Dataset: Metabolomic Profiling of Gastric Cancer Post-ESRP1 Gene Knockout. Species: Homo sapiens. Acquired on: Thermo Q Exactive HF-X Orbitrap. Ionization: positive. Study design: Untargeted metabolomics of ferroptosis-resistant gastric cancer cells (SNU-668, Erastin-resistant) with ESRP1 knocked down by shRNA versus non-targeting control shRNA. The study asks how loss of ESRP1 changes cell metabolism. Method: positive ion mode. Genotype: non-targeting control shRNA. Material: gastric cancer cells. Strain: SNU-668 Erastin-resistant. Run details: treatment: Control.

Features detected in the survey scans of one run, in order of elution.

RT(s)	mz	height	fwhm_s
459	337.969	4.0e6	2
459	395.959	3.7e6	3
459	124.061	3.5e6	5
459	100.050	3.4e6	6
459	73.028	3.4e6	8
459	113.107	3.2e6	6
459	258.919	3.0e6	6
459	124.074	2.8e6	4
459	377.193	2.4e6	6
459	483.898	2.3e6	3
459	151.028	7.2e6	10
459	219.144	5.6e6	9
459	113.076	5.1e6	6
459	505.260	4.8e6	4
459	148.051	3.4e6	8
459	144.075	2.9e6	8
459	89.116	2.8e6	5
459	228.108	2.6e6	3
459	94.028	1.1e7	8
459	391.280	7.6e6	12
459	94.042	7.2e6	9
459	170.059	5.9e6	4
459	165.067	4.6e6	8
460	94.041	5.2e6	9
460	186.981	3.6e6	5
460	200.082	2.2e6	5
460	176.953	2.2e6	6
460	303.060	1.9e6	4
460	95.048	1.1e7	3
460	139.988	1.1e7	5
460	112.018	1.0e7	4
460	184.985	9.6e6	6
460	174.957	6.6e6	4
460	123.043	4.8e6	8
460	99.513	4.2e6	5
460	140.996	3.9e6	4
460	303.177	3.8e6	7
460	182.146	3.2e6	4
460	145.017	3.1e6	10
460	140.038	2.7e6	6
460	310.310	2.6e6	7
460	141.009	2.1e6	3
460	400.282	1.9e6	5
460	156.038	1.8e6	5
460	270.964	1.6e6	8
460	246.022	1.6e6	5
460	379.965	1.6e6	2
461	186.043	1.0e7	8
461	141.983	4.2e6	5
461	392.282	3.4e6	7
461	414.305	3.2e6	8
461	139.018	2.9e6	9
461	99.531	2.9e6	8
461	101.977	2.8e6	5
461	415.210	2.7e6	10
461	281.266	2.7e6	9
461	356.263	2.4e6	7
461	244.957	1.1e7	8
461	246.955	1.1e7	7
461	151.040	7.9e6	8
461	239.966	3.2e6	6
461	300.024	2.6e6	7
461	186.027	2.3e6	6
461	280.992	2.2e6	6
461	205.074	1.7e6	6
461	147.516	1.6e6	6
461	111.522	1.5e6	6
462	97.992	3.9e6	11
462	111.039	3.9e6	8
462	248.952	3.7e6	8
462	150.112	2.1e6	12
462	267.019	1.9e6	4
462	209.052	2.5e6	5
462	158.049	2.4e6	9
462	271.976	2.0e6	7
462	100.042	1.8e6	10
463	172.934	1.8e6	4
463	265.252	1.6e6	12
463	82.040	1.5e6	4
463	111.549	3.5e6	8
463	204.062	2.0e6	8
464	283.282	8.9e6	13
464	151.042	4.0e6	5
464	197.037	1.0e6	4
464	151.002	2.6e6	4
464	257.266	1.2e6	10
465	94.049	4.4e6	5
465	84.067	2.3e6	18
465	170.026	1.5e6	7
465	221.942	1.2e6	5
465	94.050	3.3e6	3
465	293.004	1.3e6	3
466	74.534	1.2e6	3
466	301.140	9.4e5	3
467	83.086	5.1e6	17
467	142.053	1.8e6	5
467	169.026	1.1e6	4
467	75.033	1.2e6	7
467	387.179	7.9e5	2
468	102.536	1.2e6	9
468	179.048	7.8e5	4
468	303.053	7.6e5	6
469	102.092	1.2e7	15
469	136.001	1.7e6	10
469	170.059	1.4e6	6
469	184.102	9.3e5	4
469	82.540	2.4e6	7
469	82.535	1.3e6	7
469	240.952	7.7e5	9
470	151.042	1.9e6	7
470	82.540	1.4e6	9
470	413.925	8.2e5	4
471	104.061	4.1e6	8
471	142.053	1.2e6	1
472	84.084	2.3e6	7
475	102.092	9.0e6	2
475	95.047	1.8e6	7
477	102.092	9.4e6	4
